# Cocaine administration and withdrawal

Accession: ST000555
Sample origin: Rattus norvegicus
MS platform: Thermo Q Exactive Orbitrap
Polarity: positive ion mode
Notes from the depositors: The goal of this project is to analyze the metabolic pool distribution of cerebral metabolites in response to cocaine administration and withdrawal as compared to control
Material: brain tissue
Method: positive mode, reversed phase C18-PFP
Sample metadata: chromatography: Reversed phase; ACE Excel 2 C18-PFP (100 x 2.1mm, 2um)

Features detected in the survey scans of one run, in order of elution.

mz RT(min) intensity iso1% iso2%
239.1 0.76 3.3e4 - -
393.7 0.76 3.0e4 - -
161.2 0.77 4.4e4 - -
944.7 0.77 4.0e4 44 -
190.0 0.78 1.4e5 - -
238.1 0.78 6.5e4 - -
676.8 0.78 6.4e4 - -
279.0 0.78 4.2e4 - -
344.9 0.78 3.8e4 - -
218.1 0.78 3.1e4 - -
302.0 0.78 6.0e4 - -
235.2 0.78 5.9e4 - -
181.1 0.79 6.4e4 - -
266.1 0.79 4.8e4 - -
220.1 0.79 3.8e4 - -
189.2 0.79 3.5e4 - -
277.1 0.79 3.5e4 - -
219.1 0.79 3.3e4 - -
426.9 0.80 1.3e5 43 -
247.1 0.80 8.2e4 - -
276.2 0.80 3.9e4 - -
369.7 0.80 3.9e4 - -
856.7 0.80 6.7e4 24 13
109.6 0.80 6.0e4 - -
606.1 0.80 4.6e4 - -
775.6 0.81 1.3e5 20 7
757.9 0.82 1.4e5 - -
428.8 0.82 6.9e4 13 -
856.2 0.82 4.9e4 - -
343.2 0.82 4.5e4 - -
171.1 0.82 4.0e4 - -
678.9 0.82 6.6e4 26 -
990.8 0.82 5.2e4 28 20
311.2 0.82 3.6e4 - -
168.2 0.83 1.3e5 - -
203.2 0.83 1.0e5 - -
486.0 0.83 8.0e4 - -
678.8 0.83 7.0e4 24 -
503.9 0.84 8.9e4 - -
809.9 0.84 5.9e4 43 23
322.7 0.85 3.2e4 - -
123.1 0.85 9.0e4 - -
212.1 0.86 6.9e4 - -
114.2 0.87 7.1e4 - -
205.2 0.87 5.6e4 - -
184.4 0.87 4.9e4 - -
103.3 0.87 3.7e4 - -
115.2 0.87 4.2e4 - -
295.1 0.87 4.1e4 25 -
196.0 0.87 3.2e4 - -
224.1 0.87 3.0e4 - -
198.1 0.88 1.2e5 - -
130.2 0.88 7.4e4 - -
351.2 0.88 7.4e4 17 -
134.2 0.88 3.3e4 - -
129.2 0.89 9.6e4 - -
683.3 0.90 1.4e5 - -
152.1 0.90 1.1e5 - -
228.2 0.90 1.0e5 13 -
135.1 0.90 8.8e4 - -
648.7 0.90 6.2e4 24 -
764.7 0.90 1.1e5 26 11
267.2 0.90 6.3e4 15 -
180.2 0.90 4.8e4 - -
219.2 0.92 5.8e4 - -
143.2 0.92 4.4e4 - -
249.1 0.92 9.1e4 23 -
212.2 0.92 3.7e4 - -
514.8 0.92 3.0e4 - -
434.0 0.93 1.4e5 24 6
416.8 0.94 1.4e5 18 11
148.1 0.94 7.1e4 - -
239.1 0.94 5.4e4 - -
141.1 0.94 1.4e5 11 -
256.3 0.94 6.3e4 - -
348.2 0.94 4.1e4 15 -
154.2 0.95 1.2e5 - -
666.1 0.95 1.0e5 - -
277.2 0.95 5.6e4 - -
648.8 0.95 5.6e4 - -
456.0 0.95 5.1e4 - -
176.4 0.95 5.0e4 - -
260.2 0.95 3.5e4 - -
720.0 0.95 3.1e4 - -
207.1 0.96 9.9e4 18 -
247.2 0.96 3.3e4 - -
534.1 0.96 5.5e4 47 -
177.3 0.97 4.4e4 - -
486.9 0.98 1.2e5 - -
360.5 0.98 1.1e5 - -
178.0 0.98 9.0e4 - -
179.0 0.98 3.4e4 - -
298.0 0.98 3.0e4 33 -
319.0 0.98 4.3e4 - -
209.0 0.98 3.1e4 - -
305.1 0.99 3.4e4 - -
285.3 0.99 3.0e4 - -
311.9 1.00 1.4e5 21 -
194.9 1.00 5.2e4 - -
233.1 1.00 3.6e4 - -
